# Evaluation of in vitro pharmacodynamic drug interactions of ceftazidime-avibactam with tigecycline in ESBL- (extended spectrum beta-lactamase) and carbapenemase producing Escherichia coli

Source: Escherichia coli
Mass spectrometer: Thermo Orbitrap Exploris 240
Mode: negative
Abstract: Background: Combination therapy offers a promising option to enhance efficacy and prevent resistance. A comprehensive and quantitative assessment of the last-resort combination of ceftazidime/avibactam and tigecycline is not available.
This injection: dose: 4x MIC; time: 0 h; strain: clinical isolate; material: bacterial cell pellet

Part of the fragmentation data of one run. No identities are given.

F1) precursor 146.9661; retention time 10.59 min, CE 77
strong (>30%): 61.9884
weak (<5%): 45.9936

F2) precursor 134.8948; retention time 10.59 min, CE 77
strong (>30%): 134.8948
medium (5-30%): 99.9260
weak (<5%): 121.9464

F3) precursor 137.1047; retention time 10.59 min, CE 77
strong (>30%): 137.1047
medium (5-30%): 119.9378

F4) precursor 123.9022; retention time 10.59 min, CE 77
strong (>30%): 123.9023
medium (5-30%): 94.0301 62.9126 42.9831

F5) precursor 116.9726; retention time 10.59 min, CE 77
strong (>30%): 99.9259
medium (5-30%): 72.9938 59.0139 57.0346

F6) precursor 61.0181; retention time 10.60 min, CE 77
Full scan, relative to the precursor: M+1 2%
strong (>30%): 61.0181

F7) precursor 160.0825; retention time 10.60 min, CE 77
strong (>30%): 160.0826 143.0563 98.0627
medium (5-30%): 117.9292 115.0895 113.0740 100.9266 84.0517 74.0160 70.0405

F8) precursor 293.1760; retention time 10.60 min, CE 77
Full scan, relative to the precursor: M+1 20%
strong (>30%): 236.1060 221.1555 220.1461
medium (5-30%): 156.6647 121.3114

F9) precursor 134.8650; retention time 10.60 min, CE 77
strong (>30%): 134.8656
medium (5-30%): 99.9261
weak (<5%): 105.2333 47.5970 44.1757

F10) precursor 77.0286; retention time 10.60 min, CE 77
strong (>30%): 77.0286
medium (5-30%): 48.3410 42.3082

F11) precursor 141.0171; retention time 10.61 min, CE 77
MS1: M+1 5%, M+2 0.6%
strong (>30%): 59.0139

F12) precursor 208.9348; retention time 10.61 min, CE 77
strong (>30%): 162.3334 159.1734 151.3638 142.2363 94.1636 48.6744 47.3102 46.8445

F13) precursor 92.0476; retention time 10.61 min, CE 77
strong (>30%): 92.0477
medium (5-30%): 65.0147 41.0702

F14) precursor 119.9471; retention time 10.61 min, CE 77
strong (>30%): 61.9885
medium (5-30%): 95.3378 66.2280 41.7168

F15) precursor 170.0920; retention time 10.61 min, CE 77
strong (>30%): 170.0936 153.0659 150.0691 138.8705 131.8689 60.0459

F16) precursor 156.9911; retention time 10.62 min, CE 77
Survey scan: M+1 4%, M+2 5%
strong (>30%): 59.0139
medium (5-30%): 152.1589
weak (<5%): 143.1262 93.1245

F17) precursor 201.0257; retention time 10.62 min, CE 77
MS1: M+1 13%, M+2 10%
strong (>30%): 59.0139
medium (5-30%): 201.0257 157.0358 59.7885
weak (<5%): 182.6530 114.4533 79.7492 49.2760

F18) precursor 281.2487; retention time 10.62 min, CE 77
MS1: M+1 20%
strong (>30%): 281.2487
medium (5-30%): 203.9123

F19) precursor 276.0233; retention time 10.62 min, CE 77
strong (>30%): 229.0144 196.9995 185.0255 171.0101 168.9937
medium (5-30%): 243.8295 226.9987 187.0055

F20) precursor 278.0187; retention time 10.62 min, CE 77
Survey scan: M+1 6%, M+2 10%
strong (>30%): 173.0054 170.9890 139.1417 113.9444 53.9257

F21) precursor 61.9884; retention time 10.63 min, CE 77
strong (>30%): 61.9885
medium (5-30%): 45.9935

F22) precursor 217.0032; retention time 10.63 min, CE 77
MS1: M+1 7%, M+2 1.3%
strong (>30%): 59.0139
medium (5-30%): 217.0033 174.9928 125.8613
weak (<5%): 92.8568

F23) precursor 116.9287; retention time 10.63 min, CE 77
strong (>30%): 116.9288 99.9259
medium (5-30%): 73.0297
weak (<5%): 84.2609 82.6604 68.7339 59.6025

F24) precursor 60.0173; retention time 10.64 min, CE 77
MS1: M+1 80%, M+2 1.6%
strong (>30%): 60.0173

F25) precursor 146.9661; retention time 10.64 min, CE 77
strong (>30%): 61.9885
weak (<5%): 45.9935

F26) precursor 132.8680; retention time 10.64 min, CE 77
strong (>30%): 132.8681
medium (5-30%): 43.0345
weak (<5%): 109.6576 94.5678 57.7738 56.3240 54.6843

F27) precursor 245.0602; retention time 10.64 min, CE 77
strong (>30%): 160.0821 61.9886
medium (5-30%): 142.4669 129.1038 128.7170 103.6605 100.7434 81.8349 65.6210

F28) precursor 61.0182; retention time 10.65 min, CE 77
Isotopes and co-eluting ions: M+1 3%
strong (>30%): 61.0182

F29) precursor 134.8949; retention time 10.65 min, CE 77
strong (>30%): 134.8948
medium (5-30%): 99.9261
weak (<5%): 104.6082 92.8280 85.6461 68.2177 60.4793 48.7967 45.6950 45.6169

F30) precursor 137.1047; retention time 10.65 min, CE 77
strong (>30%): 137.1048
medium (5-30%): 114.9608 99.9265 94.9806

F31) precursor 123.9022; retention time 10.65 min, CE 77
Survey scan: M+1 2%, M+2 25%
strong (>30%): 123.9025
medium (5-30%): 60.4506 52.1120 51.0432

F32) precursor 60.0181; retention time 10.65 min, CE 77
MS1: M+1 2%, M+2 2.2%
strong (>30%): 60.0173

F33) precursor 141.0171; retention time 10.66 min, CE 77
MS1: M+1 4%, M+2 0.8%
strong (>30%): 59.0139

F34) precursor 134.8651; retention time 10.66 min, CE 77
strong (>30%): 134.8658
medium (5-30%): 99.9257
weak (<5%): 63.0563

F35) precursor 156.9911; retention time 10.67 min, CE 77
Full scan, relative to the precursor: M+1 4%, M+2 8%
strong (>30%): 59.0139
medium (5-30%): 91.6206
weak (<5%): 120.3249 77.5591 64.4562 45.1919 42.7651

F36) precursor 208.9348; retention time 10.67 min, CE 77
strong (>30%): 171.8127 126.1768 110.5413 110.2315 106.7254 67.8084 64.3162 61.4043 57.9251 56.1211

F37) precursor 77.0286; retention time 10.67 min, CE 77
strong (>30%): 77.0288
medium (5-30%): 52.6008 44.2057 40.6226

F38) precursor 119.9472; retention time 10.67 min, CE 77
strong (>30%): 61.9885
medium (5-30%): 63.9676

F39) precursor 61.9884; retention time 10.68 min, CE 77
strong (>30%): 61.9885
medium (5-30%): 45.9935

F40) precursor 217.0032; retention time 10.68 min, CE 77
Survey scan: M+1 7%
strong (>30%): 59.0139
medium (5-30%): 217.0029 174.9924
weak (<5%): 70.9087
